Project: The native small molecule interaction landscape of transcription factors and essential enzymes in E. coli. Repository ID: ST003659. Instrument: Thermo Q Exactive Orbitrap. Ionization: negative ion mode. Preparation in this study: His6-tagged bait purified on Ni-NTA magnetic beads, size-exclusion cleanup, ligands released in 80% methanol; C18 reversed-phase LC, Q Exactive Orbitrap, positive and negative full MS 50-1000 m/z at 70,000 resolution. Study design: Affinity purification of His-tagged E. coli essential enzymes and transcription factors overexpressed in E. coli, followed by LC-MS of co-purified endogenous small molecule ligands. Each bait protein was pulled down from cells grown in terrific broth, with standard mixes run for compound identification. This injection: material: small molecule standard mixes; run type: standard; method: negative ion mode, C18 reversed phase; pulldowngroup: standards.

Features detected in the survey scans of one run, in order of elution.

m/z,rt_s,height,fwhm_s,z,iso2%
165.018,21,8.0e6,4,1,1
189.051,21,2.4e6,5,1,-
245.009,21,2.3e5,4,-,-
167.996,22,2.1e6,5,1,5
155.009,22,3.4e5,5,-,-
262.975,22,1.9e5,4,-,-
343.995,22,1.8e5,5,1,-
223.954,22,1.7e5,4,-,-
396.003,22,1.3e5,4,-,-
153.018,23,1.1e6,7,1,-
273.004,23,6.8e5,7,-,-
229.998,23,1.5e5,6,-,-
251.949,25,6.9e5,6,-,-
164.926,25,5.3e5,5,-,-
266.890,25,2.9e5,4,-,-
212.971,25,2.9e5,7,-,-
294.977,25,2.9e5,5,-,-
166.923,25,1.9e5,5,-,-
306.929,25,1.6e5,4,-,-
235.972,25,1.4e5,4,-,-
294.885,25,7.8e5,5,-,-
204.966,25,4.2e5,5,-,-
381.907,25,3.8e5,5,-,-
402.962,25,3.1e5,6,-,-
342.929,25,3.0e5,6,-,-
296.882,25,2.9e5,5,-,-
272.942,25,2.5e5,5,-,-
424.842,25,2.4e5,6,-,-
374.992,25,1.8e5,5,-,-
368.920,25,1.5e5,5,-,-
326.952,25,1.5e5,7,-,-
365.930,25,1.4e5,3,-,-
273.029,26,1.7e6,6,1,-
402.986,26,1.6e6,5,1,-
232.997,26,1.4e6,5,1,-
362.956,26,1.4e6,6,-,-
387.009,26,1.2e6,5,1,-
381.940,26,9.0e5,5,-,-
251.982,26,8.0e5,5,-,-
278.907,26,6.6e5,5,-,-
300.973,26,6.3e5,4,-,-
334.924,26,5.3e5,5,-,-
257.051,26,4.0e5,4,-,-
262.930,26,3.8e5,4,-,-
346.978,26,3.5e5,4,-,-
280.904,26,3.5e5,4,-,-
476.935,26,3.2e5,4,-,-
430.930,26,2.8e5,5,-,-
495.920,26,2.7e5,4,-,-
464.881,26,2.3e5,4,-,-
236.005,26,2.3e5,4,-,-
202.950,26,2.0e5,12,-,-
446.907,26,1.9e5,4,-,-
217.020,26,1.9e5,4,-,-
472.886,26,1.7e5,8,-,-
560.886,26,1.7e5,4,-,-
272.959,27,6.5e6,8,1,28
548.851,27,5.1e6,8,1,15
402.916,27,3.8e6,8,1,29
532.874,27,1.6e6,7,1,31
678.810,27,1.3e6,7,1,19
808.768,27,9.3e5,7,1,24
365.962,27,8.7e5,5,-,-
486.881,27,7.3e5,10,1,20
532.944,27,7.2e5,5,-,-
159.978,27,7.0e5,18,1,-
616.841,27,6.0e5,9,-,-
650.815,27,5.8e5,7,1,20
492.913,27,5.7e5,5,-,-
504.879,27,5.5e5,10,1,-
516.966,27,5.3e5,5,-,-
568.822,27,5.3e5,7,-,-
356.923,27,3.6e5,11,-,-
662.832,27,3.3e5,7,-,-
686.797,27,3.3e5,5,-,-
924.692,27,3.2e5,10,-,-
516.896,27,2.8e5,7,-,-
908.715,27,2.7e5,9,-,-
511.898,27,2.6e5,4,-,-
698.780,27,2.6e5,7,-,-
629.807,27,2.5e5,8,-,-
892.734,27,2.4e5,7,-,-
622.870,27,2.3e5,5,-,-
634.838,27,2.3e5,7,-,-
552.845,27,2.2e5,7,-,-
505.833,27,2.0e5,7,-,-
746.799,27,2.0e5,8,-,-
470.903,27,1.7e5,8,-,-
161.947,27,1.6e5,17,-,-
442.861,27,1.6e5,11,-,-
386.939,27,1.6e5,8,-,-
618.839,27,1.5e5,13,-,-
244.946,27,1.4e5,13,-,-
728.782,27,1.4e5,6,-,-
192.167,27,1.4e5,11,-,-
304.914,28,6.5e7,14,1,2
288.936,28,2.9e7,10,1,15
434.871,28,2.6e7,10,1,2
418.894,28,1.7e7,10,1,14
564.829,28,8.4e6,9,1,4
158.977,28,5.8e6,18,1,2
694.787,28,2.4e6,7,1,7
648.799,28,2.3e6,14,1,-
438.864,28,1.8e6,10,-,-
520.856,28,1.6e6,11,1,26
502.859,28,1.5e6,10,1,-
632.820,28,1.5e6,13,1,-
151.060,28,1.3e6,4,-,-
824.745,28,1.1e6,7,1,-
494.928,28,9.4e5,5,-,-
422.886,28,8.1e5,11,1,-
778.757,28,7.5e5,11,-,-
512.823,28,7.3e5,9,1,23
292.929,28,7.0e5,10,1,14
439.853,28,6.7e5,22,-,-
478.951,28,5.8e5,4,-,-
762.778,28,4.8e5,8,1,24
348.994,28,4.5e5,4,-,-
624.886,28,3.7e5,4,-,-
248.971,28,3.3e5,14,-,-
621.821,28,3.2e5,3,-,-
792.790,28,3.1e5,7,1,-
332.909,28,2.9e5,10,-,-
577.802,28,2.8e5,9,-,-
378.929,28,2.7e5,9,-,-
291.906,28,2.6e5,6,-,-
938.726,28,2.5e5,5,-,-
226.965,28,2.4e5,17,-,-
954.703,28,2.2e5,5,-,-
513.324,28,2.0e5,13,2,-
751.777,28,2.0e5,4,-,-
352.856,28,1.7e5,11,-,-
828.735,28,1.7e5,4,-,-
585.794,28,1.7e5,12,1,-
508.887,28,1.7e5,8,-,-
614.803,28,1.6e5,6,-,-
671.792,28,1.5e5,5,-,-
452.844,28,1.5e5,4,-,-
406.907,28,1.4e5,18,-,-
964.674,28,1.4e5,8,-,-
980.649,28,1.4e5,7,-,-
743.788,28,1.3e5,4,-,-
174.955,29,4.6e7,23,1,1
341.108,29,4.5e6,4,1,-
308.906,29,3.1e6,13,1,-
387.114,29,2.0e6,3,-,-
167.034,29,1.9e6,5,-,-
266.982,29,1.3e6,5,-,-
536.834,29,1.2e6,14,1,17
296.992,29,1.2e6,5,-,-
396.939,29,1.1e6,4,-,-
178.948,29,1.0e6,24,-,-
426.950,29,9.1e5,5,-,-
372.901,29,8.0e5,18,-,-
380.962,29,4.6e5,4,-,-
520.812,29,4.6e5,8,-,-
410.975,29,4.5e5,4,-,-
540.933,29,4.4e5,4,-,-
169.437,29,3.9e5,14,-,-
526.897,29,3.6e5,4,-,-
556.908,29,3.6e5,4,-,-
504.835,29,3.3e5,10,2,-
312.904,29,2.6e5,12,-,-
318.929,29,2.5e5,18,-,-
541.834,29,2.1e5,6,-,-
272.924,29,1.9e5,6,-,-
480.892,29,1.9e5,5,-,-
707.759,29,1.9e5,6,-,-
251.004,29,1.8e5,6,-,-
736.770,29,1.7e5,5,-,-
456.334,29,1.7e5,11,-,-
546.818,29,1.7e5,17,-,-
684.765,29,1.6e5,9,-,-
496.846,29,1.5e5,6,-,-
448.887,29,1.5e5,12,-,-
161.985,30,4.5e7,4,1,5
447.844,30,1.1e6,11,2,-
518.892,30,4.7e5,4,-,-
549.824,30,3.2e5,9,-,-
456.909,30,3.2e5,5,-,-
506.836,30,2.4e5,9,-,-
666.792,30,2.2e5,11,-,-
481.838,30,2.1e5,16,-,-
506.875,30,1.9e5,12,-,-
449.841,30,1.7e5,13,-,-
333.940,30,1.6e5,14,-,-
617.844,30,1.5e5,18,-,-
413.857,30,1.5e5,9,-,-
568.805,31,1.8e6,17,1,8
636.781,31,1.6e6,17,1,22
280.998,31,1.4e6,5,-,-
410.955,31,1.0e6,5,-,-
455.832,31,8.2e5,12,-,-
794.734,31,7.1e5,12,1,-
562.797,31,3.5e5,11,2,-
519.843,31,3.3e5,18,-,-
468.876,31,3.3e5,15,1,-
463.830,31,3.1e5,12,2,-
619.787,31,2.9e5,12,2,-
627.776,31,2.9e5,10,2,-
536.851,31,2.8e5,13,1,-
340.890,31,2.3e5,11,-,-
570.785,31,2.2e5,12,-,-
540.829,31,1.9e5,21,-,-
490.329,31,1.8e5,10,-,-
405.868,31,1.7e5,16,-,-
458.873,31,1.7e5,22,-,-
572.799,31,1.7e5,18,-,-
692.755,31,1.5e5,15,-,-
834.715,31,1.5e5,12,-,-
431.867,31,1.5e5,11,-,-
425.858,31,1.4e5,17,-,-
501.849,31,1.3e5,26,-,-
818.737,31,1.3e5,7,-,-
163.039,32,3.6e6,5,-,-
338.918,32,2.5e6,24,1,-
664.777,32,2.0e6,15,1,-
484.854,32,2.0e6,21,1,-
552.828,32,1.4e6,14,1,21
620.804,32,9.8e5,17,-,-
169.013,32,7.7e5,8,-,-
292.998,32,3.8e5,3,-,-
650.795,32,3.7e5,16,-,-
498.827,32,3.6e5,10,2,-
440.356,32,2.9e5,10,-,-
440.856,32,2.8e5,9,-,-
497.818,32,2.8e5,15,-,-
750.763,32,2.6e5,14,-,-
554.806,32,2.6e5,13,2,-
520.839,32,2.5e5,20,-,-
732.765,32,2.3e5,18,-,-
779.759,32,2.2e5,12,1,-
429.843,32,2.2e5,18,-,-
668.770,32,2.0e5,13,-,-
652.791,32,1.9e5,16,-,-
716.787,32,1.9e5,18,-,-
635.765,32,1.9e5,9,-,-
654.754,32,1.8e5,10,-,-
174.894,32,1.8e5,22,-,-
646.785,32,1.7e5,13,-,-
606.823,32,1.6e5,21,-,-
604.780,32,1.6e5,15,-,-
603.810,32,1.6e5,15,-,-
488.847,32,1.5e5,18,-,-
539.800,32,1.5e5,17,-,-
669.758,32,1.5e5,15,-,-
640.777,32,1.3e5,14,-,-
534.819,33,2.5e6,19,1,-
440.966,33,1.9e6,5,1,-
380.945,33,1.0e6,5,-,-
244.963,33,8.1e5,14,1,35
570.924,33,8.1e5,4,-,-
424.988,33,7.2e5,5,-,-
652.758,33,6.7e5,14,-,-
516.825,33,6.2e5,23,-,-
176.959,33,5.5e5,23,-,-
406.892,33,5.3e5,25,1,31
369.951,33,4.9e5,4,-,-
364.967,33,4.6e5,5,-,-
554.946,33,4.3e5,4,-,-
322.941,33,4.1e5,18,1,35
510.902,33,3.7e5,5,-,-
295.013,33,3.4e5,7,-,-
424.971,33,3.3e5,6,-,-
442.841,33,3.2e5,23,-,-
584.799,33,3.0e5,21,-,-
634.818,33,3.0e5,19,-,-
433.847,33,3.0e5,11,-,-
600.778,33,2.8e5,20,-,-
258.979,33,2.5e5,9,-,-
700.882,33,2.4e5,4,-,-
555.781,33,2.1e5,14,-,-
596.788,33,1.9e5,14,-,-
222.992,33,1.8e5,10,-,-
754.724,33,1.7e5,17,-,-
391.872,33,1.7e5,12,-,-
396.993,33,1.6e5,4,-,-
620.760,33,1.5e5,9,-,-
471.820,33,1.5e5,21,-,-
862.722,33,1.4e5,13,-,-
267.018,33,1.3e5,4,-,-
450.866,33,1.3e5,18,-,-
438.848,34,4.7e6,25,-,-
422.871,34,2.1e6,26,1,19
311.008,34,1.8e6,5,-,-
354.896,34,1.4e6,26,-,-
518.841,34,1.3e6,21,-,-
250.987,34,1.1e6,6,-,-
374.921,34,7.4e5,24,1,40
292.913,34,5.1e5,28,-,-
295.030,34,4.9e5,4,-,-
412.971,34,4.9e5,4,-,-
500.848,34,4.4e5,23,-,-
348.878,34,4.0e5,15,-,-
278.915,34,3.6e5,27,-,-
364.864,34,3.5e5,19,-,-
489.828,34,3.5e5,16,-,-
766.740,34,2.9e5,13,-,-
542.928,34,2.7e5,4,-,-
394.892,34,2.2e5,22,-,-
452.864,34,2.1e5,22,-,-
547.792,34,2.0e5,6,-,-
483.821,34,2.0e5,15,-,-
352.950,34,2.0e5,15,-,-
538.811,34,1.8e5,18,-,-
738.746,34,1.8e5,18,-,-
441.835,34,1.6e5,16,-,-
491.339,34,1.6e5,11,-,-
424.849,34,1.5e5,15,-,-
333.061,34,1.4e5,6,-,-
467.843,34,1.4e5,12,-,-
462.850,34,1.3e5,21,-,-
720.735,34,1.3e5,6,-,-
406.877,35,5.7e6,24,1,5
390.899,35,3.8e6,25,1,17
193.050,35,1.7e6,5,-,-
160.975,35,1.4e6,29,-,-
506.822,35,9.2e5,21,1,15
310.924,35,6.7e5,29,-,-
522.800,35,6.7e5,23,-,-
340.915,35,4.5e5,25,-,-
490.829,35,3.2e5,21,-,-
323.008,35,3.2e5,4,-,-
604.827,35,3.1e5,23,1,-
622.800,35,2.9e5,21,-,-
524.833,35,2.7e5,21,-,-
466.844,35,2.6e5,21,-,-
356.875,35,2.6e5,15,-,-
452.966,35,2.4e5,4,-,-
621.804,35,2.2e5,22,-,-
407.858,35,2.1e5,19,-,-
475.831,35,1.9e5,15,-,-
457.830,35,1.9e5,13,-,-
612.767,35,1.8e5,18,-,-
613.776,35,1.6e5,6,-,-
525.805,35,1.6e5,17,-,-
440.842,35,1.4e5,20,-,-
401.340,35,1.4e5,18,-,-
394.848,35,1.4e5,10,-,-
260.941,36,3.9e6,27,1,-
317.087,36,1.4e6,4,-,-
461.851,36,4.5e5,12,2,-
540.810,36,4.0e5,18,-,-
271.082,36,4.0e5,4,-,-
410.869,36,3.8e5,23,-,-
526.830,36,3.1e5,18,1,-
325.946,36,2.9e5,4,-,-
294.946,36,2.4e5,30,-,-
334.881,36,2.4e5,20,-,-
505.807,36,2.0e5,18,-,-
378.983,36,1.9e5,4,-,-
548.798,36,1.9e5,19,-,-
326.892,36,1.9e5,18,-,-
597.765,36,1.8e5,15,-,-
508.855,36,1.6e5,23,-,-
307.059,36,1.5e5,4,-,-
618.787,36,1.5e5,17,-,-
454.982,36,1.5e5,4,-,-
195.065,37,9.2e5,4,-,-
265.003,37,6.6e5,5,-,-
394.960,37,4.1e5,5,-,-
415.846,37,3.2e5,17,-,-
325.024,37,3.0e5,5,-,-
469.839,37,2.6e5,16,-,-
608.788,37,2.6e5,21,-,-
474.850,37,2.1e5,23,-,-
640.755,37,2.0e5,16,-,-
399.859,37,1.9e5,17,-,-
366.965,37,1.8e5,6,-,-
392.853,37,1.8e5,21,2,-
592.810,37,1.7e5,23,-,-
634.766,37,1.6e5,17,-,-
446.845,37,1.6e5,15,-,-
224.078,38,6.1e6,5,1,-
404.861,38,1.1e6,20,-,-
354.036,38,1.0e6,5,-,-
606.771,38,6.5e5,20,1,21
280.912,38,5.9e5,23,-,-
483.994,38,5.6e5,4,-,-
308.031,38,3.8e5,4,-,-
590.793,38,3.7e5,20,1,-
384.854,38,3.4e5,20,2,-
613.952,38,2.7e5,3,-,-
533.794,38,2.5e5,15,-,-
453.862,38,2.1e5,19,-,-
414.837,38,2.1e5,12,-,-
338.059,38,2.0e5,4,-,-
482.814,38,1.7e5,19,-,-
504.862,38,1.4e5,22,-,-
300.902,38,1.3e5,17,-,-
276.919,38,1.3e7,25,1,2
242.943,38,5.7e5,18,-,-
602.806,38,5.3e5,18,-,-
474.865,38,4.8e5,15,-,-
506.837,38,4.5e5,6,-,-
586.829,38,4.4e5,18,-,-
388.884,38,4.3e5,21,1,-
344.906,38,3.9e5,11,-,-
574.812,38,3.6e5,16,-,-
490.859,38,2.5e5,7,-,-
